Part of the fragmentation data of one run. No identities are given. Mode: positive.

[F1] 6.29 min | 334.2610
high (over 30%): [235.1290]
mid (5 to 30%): [95.0840 111.0035 119.0871 128.0938 132.0846 137.0905 148.1026 149.0561 165.0857 183.1332 189.1315 193.1380 214.9341 230.0768 231.7857 236.1393 245.2190 249.0847 258.2733 263.2339 266.9673 267.2470 274.0084 306.1780 317.1478 318.7449 332.3236]

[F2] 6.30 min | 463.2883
high (over 30%): [137.0602 142.0543 144.0755 156.0744 168.0708 171.0618 174.0607 183.1016 185.0831 186.0782 199.0922 203.0373 205.8719 263.1274 287.1469 311.1400 319.1928 323.2094 377.1897 377.2280 409.3158 424.1704 426.6665 439.7447 448.2416 459.0305 460.3987 461.3944]

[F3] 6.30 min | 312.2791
high (over 30%): [280.2612]
mid (5 to 30%): [281.2644]
low (up to 5%): [59.0355 109.0987 119.0980 123.1106 142.1184 170.1531 182.1550 184.1686 190.1676 196.1683 198.1814 199.1844 205.0673 206.0261 207.1732 209.1548 212.1998 225.2118 234.8930 235.1707 252.1001 279.7913 280.0277 280.1209 282.0464 290.1633]

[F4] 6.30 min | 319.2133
high (over 30%): [317.2064]
mid (5 to 30%): [121.0982 133.1045 149.0245 149.0901 163.0665 169.0916 189.1616 189.1696 192.1490 207.1648 211.0619 211.1458 221.1737 223.1644 224.1795 227.0586 233.0814 247.0783 247.1659 261.0715 285.2141 295.1584 297.0934 303.2281]

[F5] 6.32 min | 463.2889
high (over 30%): [141.1638 338.2412 378.1855 422.1438 460.3992 461.4044]
mid (5 to 30%): [136.0833 158.9599 177.1229 186.0796 210.0713 221.1235 224.0991 265.1201 330.9306 337.1501 353.2104 376.3434 377.1929 386.0976 405.2108 426.1734 439.1815 443.2537 446.7723 460.2721 460.4859 461.5030]

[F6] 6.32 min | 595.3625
high (over 30%): [133.0632 133.0954 164.9349 173.1246 254.1522 255.1304 289.9227 301.1714 303.0897 309.1421 324.9043 334.2780 337.2353 341.0804 345.1988 426.0501 444.8895 519.8566 525.2756 537.2908 548.3181 560.4276 564.6717 592.3885 593.3824 593.7801]

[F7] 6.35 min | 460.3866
high (over 30%): [111.0393 124.8950 127.0329 134.0940 155.0670 156.0742 165.0902 186.0853 203.1738 206.9932 211.0536 229.9865 273.7783 279.0431 302.0445 304.1710 326.8737 337.1632 343.1941 372.1276 377.1964 383.2171 403.1625 419.1480 441.0653 441.3116 442.2826 458.3497]

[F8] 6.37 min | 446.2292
high (over 30%): [155.0943 170.0690 175.0656 205.0777 214.0832 219.1010 255.1626 285.1474 299.1974 305.0511 310.9159 316.7125 317.1873 348.2050 359.2200 363.1858 365.2675 378.2242 385.1835 411.2395 426.2726 427.2389 427.2718 427.7615 438.3150 443.3352 444.1138 444.2242]

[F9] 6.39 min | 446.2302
high (over 30%): [167.0944 177.0144 188.0848 220.9372 225.0866 240.0306 262.1148 267.2180 296.0861 301.0178 315.1856 317.1303 319.1575 331.1699 355.9654 359.2287 364.2484 365.2368 384.2204 388.1773 394.2444 410.3517 421.4819 436.0133 441.3271 443.2343 443.3206 444.2686]

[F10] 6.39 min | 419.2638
high (over 30%): [105.0707 142.0616 165.0194 173.0880 179.1446 197.8189 217.0521 219.0596 235.0976 238.0458 275.1565 293.1394 294.1337 294.1747 298.1103 313.3103 327.2047 347.1692 348.1341 350.8877 351.8914 362.1886 403.1662 404.9867 416.3813 417.1311 417.2306 417.2876]

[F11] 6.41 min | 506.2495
high (over 30%): [119.9642 140.1041 155.0644 211.0390 215.0832 221.1474 223.1201 228.1338 243.1336 288.9229 293.9256 327.8676 344.0057 348.8922 357.1419 387.1507 418.3251 420.2284 421.2252 437.2399 438.7441 439.1444 456.3228 478.9267 481.5656 483.3055 485.3512 504.2480]

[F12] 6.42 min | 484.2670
high (over 30%): [452.2556]
mid (5 to 30%): [108.0458 109.1014 119.0525 127.0283 135.1216 137.0581 146.0535 155.0280 164.0676 165.0486 183.0197 199.1243 202.0413 217.2018 218.0563 250.2109 303.8840 398.2775 453.2538 454.2535 481.2727]
low (up to 5%): [109.0272 128.0241 155.0694 208.0569 238.0796 482.2631]

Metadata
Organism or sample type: Cyanobacteria
Acquired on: maXis
Preparation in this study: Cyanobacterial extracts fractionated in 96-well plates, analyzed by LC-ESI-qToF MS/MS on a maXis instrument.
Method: LC-ESI-qToF MS/MS, maXis
Study: Cyanobacteria
Accession: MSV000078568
